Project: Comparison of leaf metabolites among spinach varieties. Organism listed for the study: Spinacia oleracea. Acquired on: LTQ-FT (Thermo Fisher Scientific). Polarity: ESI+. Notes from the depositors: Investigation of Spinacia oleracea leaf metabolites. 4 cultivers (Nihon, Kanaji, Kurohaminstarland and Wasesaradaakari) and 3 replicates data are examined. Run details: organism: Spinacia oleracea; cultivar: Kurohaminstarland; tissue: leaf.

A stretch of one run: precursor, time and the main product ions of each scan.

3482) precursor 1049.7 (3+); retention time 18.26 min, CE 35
strong (>30%): 1015.0 1018.6 1022.2 1024.5 1028.1 1034.1
medium (5-30%): 935.9 946.9 964.4 973.8 975.7 984.1 989.4 993.6 995.0 995.9 1002.7 1012.8 1015.9 1020.5 1023.2 1028.9 1379.2 1380.0 1436.7 1460.8 1490.0 1491.8

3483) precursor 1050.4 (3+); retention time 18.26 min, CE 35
strong (>30%): 995.8 1024.9 1028.7 1035.0
medium (5-30%): 957.0 967.7 970.5 980.3 989.5 992.5 993.5 994.8 1002.2 1003.1 1012.9 1015.5 1016.6 1018.7 1019.4 1022.0 1022.8 1023.5 1028.0 1029.5 1379.6 1437.5 1460.9 1492.8

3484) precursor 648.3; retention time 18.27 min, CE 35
strong (>30%): 209.2 388.1 559.1 568.1 593.9 629.3 630.2 631.2 635.4
medium (5-30%): 191.4 217.4 327.5 346.1 411.2 451.4 472.0 486.3 502.1 537.4 550.4 555.2 573.3 579.3 605.2 616.6 619.8 632.2 638.9

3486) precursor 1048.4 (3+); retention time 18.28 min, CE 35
strong (>30%): 1018.1 1021.8 1023.9 1027.7 1033.7
medium (5-30%): 967.6 973.6 983.4 985.3 988.4 991.2 993.0 994.8 1003.2 1008.6 1011.2 1012.4 1014.7 1015.5 1019.7 1030.1 1346.6 1379.0 1407.5 1436.4 1459.5 1488.5 1491.5

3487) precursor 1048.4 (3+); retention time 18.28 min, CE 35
strong (>30%): 994.2 1017.6 1021.4 1023.7 1027.3
medium (5-30%): 954.3 957.3 973.0 988.2 991.6 996.5 1002.4 1008.2 1009.8 1014.1 1015.5 1018.5 1019.5 1028.3 1033.3 1306.0 1377.9 1378.6 1435.4 1451.3 1459.9 1488.3 1490.8

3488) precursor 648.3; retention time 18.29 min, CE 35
strong (>30%): 209.0 227.2 438.2 567.6 568.2 574.2 575.1 627.3 630.0 635.5
medium (5-30%): 191.4 278.1 310.1 324.6 333.2 359.2 370.3 388.0 405.9 419.3 451.0 466.8 468.1 550.0 557.6 572.3 630.7 631.3

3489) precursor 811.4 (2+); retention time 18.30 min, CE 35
strong (>30%): 680.5 736.6
medium (5-30%): 666.1 679.8 722.5 723.1 737.4 787.9 788.6 793.1 1065.5 1164.5 1165.5 1221.5 1222.5
weak (<5%): 439.2 456.4 666.9 681.4 727.7 728.5 793.8 801.7 994.4 995.5 1066.4 1166.6 1223.5

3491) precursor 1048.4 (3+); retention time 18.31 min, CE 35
strong (>30%): 994.6 1014.5 1018.0 1021.7 1023.8 1027.5 1033.5
medium (5-30%): 951.7 967.2 975.6 985.5 988.5 989.1 992.2 993.9 999.2 1002.4 1012.1 1015.5 1021.0 1030.2 1031.3 1378.8 1407.1 1435.8 1459.5 1482.4 1491.0

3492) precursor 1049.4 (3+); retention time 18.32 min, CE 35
strong (>30%): 992.5 994.9 1015.2 1018.4 1021.9 1024.2 1027.8 1034.1
medium (5-30%): 958.0 967.5 969.3 976.2 980.0 986.5 988.9 1003.0 1008.8 1012.4 1016.1 1025.6 1028.5 1031.4 1370.1 1436.7 1453.9 1460.8 1489.3 1491.8

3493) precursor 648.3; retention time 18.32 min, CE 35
strong (>30%): 209.2 450.9 486.2 553.4 568.0 612.3 630.2
medium (5-30%): 191.1 216.3 226.8 227.4 320.5 326.3 342.3 382.1 384.9 401.3 405.7 433.6 450.2 467.7 482.1 497.9 519.1 558.2 559.9 586.2 617.3

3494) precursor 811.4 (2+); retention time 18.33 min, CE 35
strong (>30%): 680.1 736.6
medium (5-30%): 666.1 680.9 723.0 727.7 737.4 787.8 788.5 793.3 1065.5 1066.5 1164.5 1165.5 1221.6 1222.6
weak (<5%): 308.2 538.2 626.3 666.9 671.2 722.3 728.4 793.9 994.3 995.4 1067.5 1166.5

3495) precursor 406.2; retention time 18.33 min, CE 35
strong (>30%): 259.1
medium (5-30%): 388.2
weak (<5%): 277.0 285.1 308.1 313.0 331.3

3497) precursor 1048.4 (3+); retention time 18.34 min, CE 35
strong (>30%): 994.4 1018.0 1021.4 1023.8 1027.4 1033.4
medium (5-30%): 951.0 967.3 973.0 985.1 986.5 988.4 992.4 1000.3 1002.6 1007.1 1011.7 1014.1 1016.2 1022.1 1030.1 1031.2 1407.1 1435.6 1451.3 1460.0 1490.7 1495.5

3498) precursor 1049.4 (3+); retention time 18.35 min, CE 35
strong (>30%): 994.7 1018.3 1022.0 1024.1 1027.8 1033.9
medium (5-30%): 970.0 981.3 983.1 985.7 992.0 1002.8 1005.6 1009.2 1012.2 1012.9 1014.7 1016.6 1019.1 1022.7 1024.8 1028.5 1340.9 1436.7 1460.2 1465.6 1489.2 1491.4

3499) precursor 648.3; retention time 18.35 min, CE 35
strong (>30%): 227.0 557.4 562.6 568.1 630.2 638.8
medium (5-30%): 191.0 194.7 213.1 266.7 355.2 370.2 388.7 405.9 450.7 467.1 486.8 534.7 539.9 566.5 578.0 587.5 601.1 604.2 614.7 619.9 625.8 630.8

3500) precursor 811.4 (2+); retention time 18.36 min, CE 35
strong (>30%): 680.1 736.6
medium (5-30%): 666.2 681.0 722.3 723.0 737.4 788.1 793.2 1065.4 1164.5 1165.5 1221.6
weak (<5%): 308.2 456.2 538.2 666.9 671.0 727.7 728.4 789.0 794.1 801.7 994.4 995.5 1066.5 1166.5 1222.6

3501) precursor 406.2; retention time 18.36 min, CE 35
strong (>30%): 259.1
medium (5-30%): 277.0 388.1
weak (<5%): 156.3 284.9 308.2 313.0 331.1

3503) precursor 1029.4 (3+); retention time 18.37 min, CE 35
strong (>30%): 975.8 1002.6 1008.6
medium (5-30%): 900.1 927.9 938.9 951.6 954.3 969.8 973.2 983.6 988.4 996.4 997.2 999.2 1012.5 1014.5 1015.3 1264.7 1379.0 1407.4 1419.3 1431.1 1454.3 1460.3 1462.2 1462.9 1463.5

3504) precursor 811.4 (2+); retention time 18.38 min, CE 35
strong (>30%): 680.2 736.7
medium (5-30%): 666.3 681.0 722.7 737.4 738.0 788.3 789.1 793.6 1065.4 1066.5 1164.4 1165.4 1166.5 1221.6 1222.6
weak (<5%): 308.2 439.2 609.2 671.5 723.5 728.1 801.9 994.2 995.5 1067.4 1223.6

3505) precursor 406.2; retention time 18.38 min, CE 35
strong (>30%): 259.1
medium (5-30%): 388.1
weak (<5%): 156.2 179.2 277.0 285.0 308.1 313.2 331.1

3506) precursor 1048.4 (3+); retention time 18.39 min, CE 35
strong (>30%): 994.3 1018.1 1021.5 1024.2 1027.7 1033.8
medium (5-30%): 967.5 975.5 988.7 992.2 995.0 1000.3 1002.4 1009.1 1012.2 1014.5 1015.3 1016.1 1022.2 1023.5 1025.0 1027.1 1028.7 1031.6 1378.8 1436.2 1460.2 1491.4

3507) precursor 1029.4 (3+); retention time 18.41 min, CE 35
strong (>30%): 975.1 1002.5 1008.4 1014.4
medium (5-30%): 919.4 927.5 951.8 953.8 960.3 961.7 966.9 969.7 981.8 991.9 993.2 995.7 996.6 999.0 1005.6 1011.7 1317.6 1349.8 1378.3 1407.6 1422.0 1431.1 1460.0 1462.3

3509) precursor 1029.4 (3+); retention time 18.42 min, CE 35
strong (>30%): 975.7 1008.7
medium (5-30%): 927.4 946.9 949.3 952.2 969.9 973.2 973.8 975.0 982.0 991.7 996.5 997.4 999.4 1000.7 1003.0 1007.9 1012.2 1014.7 1350.2 1379.1 1399.4 1407.6 1430.9 1460.3 1462.8 1467.1

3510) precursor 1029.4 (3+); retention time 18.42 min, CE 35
strong (>30%): 1002.4 1008.2 1014.4
medium (5-30%): 932.7 945.5 953.8 969.3 972.9 975.1 975.8 977.8 978.4 985.8 990.6 992.1 993.1 996.5 998.7 1000.4 1010.5 1011.5 1349.8 1407.2 1426.9 1429.7 1433.7 1460.1 1462.3

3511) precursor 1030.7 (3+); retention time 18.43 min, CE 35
strong (>30%): 975.8 997.3 1003.3 1008.8 1009.4 1015.2 1408.5 1463.3
medium (5-30%): 947.0 952.5 954.6 967.8 970.0 970.9 973.3 974.1 976.6 982.3 999.8 1001.8 1006.4 1011.5 1012.5 1350.4 1351.2 1432.2 1460.8 1463.9

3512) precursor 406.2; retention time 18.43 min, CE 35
strong (>30%): 259.1
medium (5-30%): 277.1 388.1
weak (<5%): 156.2 285.1 308.1 313.2 330.9

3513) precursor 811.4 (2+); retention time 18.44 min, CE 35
strong (>30%): 680.2 736.7 737.4
medium (5-30%): 665.9 666.5 680.9 722.9 788.4 793.5 1066.5 1164.5 1165.5 1166.5 1222.5
weak (<5%): 308.2 724.0 728.0 728.7 794.5 802.0 994.4 995.5 1065.4 1067.5 1137.6 1221.5 1223.6 1359.6

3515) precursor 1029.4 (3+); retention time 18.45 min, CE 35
strong (>30%): 975.4 1002.2 1008.5
medium (5-30%): 938.7 946.4 954.3 967.3 973.0 973.7 993.2 995.6 996.3 996.9 999.3 1002.9 1010.6 1011.4 1014.6 1318.4 1341.0 1346.7 1379.0 1407.1 1408.0 1431.5 1460.3 1462.2 1462.9

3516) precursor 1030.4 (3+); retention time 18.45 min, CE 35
strong (>30%): 999.5 1002.8 1008.8 1014.9
medium (5-30%): 954.7 957.3 967.0 969.8 970.5 973.4 975.4 976.1 982.1 984.3 993.9 997.1 1003.6 1006.5 1009.5 1011.1 1012.9 1350.5 1408.0 1432.0 1454.8 1460.7 1462.8 1463.6

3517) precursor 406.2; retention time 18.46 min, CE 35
strong (>30%): 259.1
medium (5-30%): 277.1 388.2
weak (<5%): 179.2 285.0 308.1 313.1 331.1

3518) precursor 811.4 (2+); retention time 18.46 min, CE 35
strong (>30%): 680.2 736.9
medium (5-30%): 666.2 680.9 722.9 728.1 737.9 788.4 793.9 1066.5 1164.8 1165.6 1222.6
weak (<5%): 308.2 439.2 456.2 657.8 667.0 779.7 793.2 801.9 994.4 995.5 1065.5 1067.7 1166.6 1221.6 1223.6

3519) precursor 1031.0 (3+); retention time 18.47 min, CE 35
strong (>30%): 976.4 1009.3 1015.6
medium (5-30%): 946.8 952.5 957.2 964.1 970.2 973.5 974.1 982.6 997.0 998.0 999.9 1001.1 1003.2 1003.9 1006.7 1013.0 1014.8 1347.7 1350.8 1351.7 1408.7 1432.5 1433.3 1463.7 1464.4

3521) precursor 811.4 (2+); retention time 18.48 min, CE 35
strong (>30%): 680.5 736.7 737.4
medium (5-30%): 666.2 679.9 722.8 723.6 728.1 788.5 793.6 1066.5 1164.6 1165.6 1166.6 1222.5
weak (<5%): 308.3 421.2 456.3 538.3 657.3 667.0 681.5 794.5 801.8 995.4 1065.3 1067.4 1221.4

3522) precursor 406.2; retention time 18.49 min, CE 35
strong (>30%): 259.1
medium (5-30%): 277.1 388.1
weak (<5%): 156.3 179.1 285.0 308.2 313.1 331.1

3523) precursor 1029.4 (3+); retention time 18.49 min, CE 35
strong (>30%): 1002.8 1008.6
medium (5-30%): 927.4 939.0 946.3 952.3 967.8 969.6 973.3 975.4 981.1 987.1 990.9 996.6 999.0 1000.9 1006.5 1011.9 1014.5 1015.3 1350.2 1399.5 1407.9 1428.1 1431.3 1432.4 1451.4 1462.8

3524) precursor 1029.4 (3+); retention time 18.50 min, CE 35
strong (>30%): 975.1 1008.1
medium (5-30%): 924.7 951.5 954.1 956.6 963.0 966.6 968.8 972.5 981.5 986.0 993.2 995.7 996.8 998.6 1002.2 1002.9 1011.5 1013.8 1014.6 1340.8 1349.4 1350.1 1406.9 1430.9 1459.8 1462.0

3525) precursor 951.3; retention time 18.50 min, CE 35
strong (>30%): 295.3 310.2 371.1 467.1 727.1 818.2 848.0 889.4
medium (5-30%): 770.4 834.1 875.0 910.9

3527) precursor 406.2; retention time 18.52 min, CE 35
strong (>30%): 259.1
medium (5-30%): 277.1 388.1
weak (<5%): 285.1 308.2 313.1

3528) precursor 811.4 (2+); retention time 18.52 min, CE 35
strong (>30%): 680.2 736.7 737.4 788.4
medium (5-30%): 666.4 681.0 722.8 728.0 793.6 1066.5 1164.6 1165.5 1166.6 1222.5
weak (<5%): 308.2 439.1 456.3 538.2 657.6 723.6 802.1 994.5 995.4 1065.4 1067.6 1221.4 1223.5 1359.5

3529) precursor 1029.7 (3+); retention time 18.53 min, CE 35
strong (>30%): 975.0 1002.5 1008.4 1014.5
medium (5-30%): 872.6 938.4 951.6 953.7 963.5 968.8 969.5 973.2 993.5 995.2 996.7 997.3 998.8 1006.0 1010.7 1011.7 1306.2 1349.9 1407.2 1421.9 1427.2 1431.5 1459.7 1462.6

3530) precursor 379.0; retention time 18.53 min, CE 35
strong (>30%): 310.0 311.0

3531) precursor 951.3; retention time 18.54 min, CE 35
strong (>30%): 310.2 419.9 521.1 526.4 534.4 634.1 817.4 917.6 931.0
medium (5-30%): 801.4

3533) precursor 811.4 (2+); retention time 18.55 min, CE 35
strong (>30%): 680.3 736.9
medium (5-30%): 666.2 723.0 788.4 793.6 1164.5 1165.5 1166.5 1222.5
weak (<5%): 308.2 421.3 456.4 626.2 666.8 681.3 728.1 737.9 789.6 794.4 801.9 994.3 995.4 1065.4 1066.5 1067.5 1221.7 1223.5

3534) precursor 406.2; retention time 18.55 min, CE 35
strong (>30%): 259.1
medium (5-30%): 277.0 388.1
weak (<5%): 179.1 285.1 308.2 313.2

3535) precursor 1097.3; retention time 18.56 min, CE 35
strong (>30%): 1043.4 1051.5 1067.6 1079.4
medium (5-30%): 631.5 773.5 1008.8 1009.7 1054.8 1076.9
weak (<5%): 844.6

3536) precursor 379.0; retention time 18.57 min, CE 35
strong (>30%): 310.1 310.9

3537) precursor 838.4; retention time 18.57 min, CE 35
strong (>30%): 793.4 810.3 820.3 821.3
medium (5-30%): 303.1 471.3 472.3 489.1 581.4 601.3 618.4 636.3 647.2 657.1 658.3 665.2 674.0 681.6 691.7 709.3 776.3 786.0 794.4 796.2 803.5 804.3 805.5 811.4

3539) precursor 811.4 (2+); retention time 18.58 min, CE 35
strong (>30%): 680.4 737.0
medium (5-30%): 666.2 722.8 728.1 736.4 788.4 793.6 1065.5 1066.5 1164.5 1165.5 1166.7 1222.6
weak (<5%): 456.2 539.3 667.1 671.5 723.5 724.1 737.8 780.4 794.4 994.6 995.6 1221.6 1223.6 1359.3

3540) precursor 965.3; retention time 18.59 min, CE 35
strong (>30%): 761.3 794.3 903.0 921.2
medium (5-30%): 311.3 320.3 528.3 556.5 656.2 701.6 738.4 914.9 933.0

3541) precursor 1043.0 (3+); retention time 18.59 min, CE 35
strong (>30%): 989.4 1008.8 1009.5 1012.4 1018.7 1022.3 1028.3 1428.6
medium (5-30%): 975.3 977.6 986.5 988.7 992.8 1003.5 1005.8 1006.8 1013.2 1014.8 1018.0 1025.3 1026.1 1370.7 1427.9 1445.8 1452.4 1480.3 1481.2 1483.5

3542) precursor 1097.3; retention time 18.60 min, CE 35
strong (>30%): 554.1 886.9 935.2 982.2 1042.5 1043.5 1076.3 1079.1
medium (5-30%): 686.2 903.0 999.5 1000.9 1071.7 1075.4
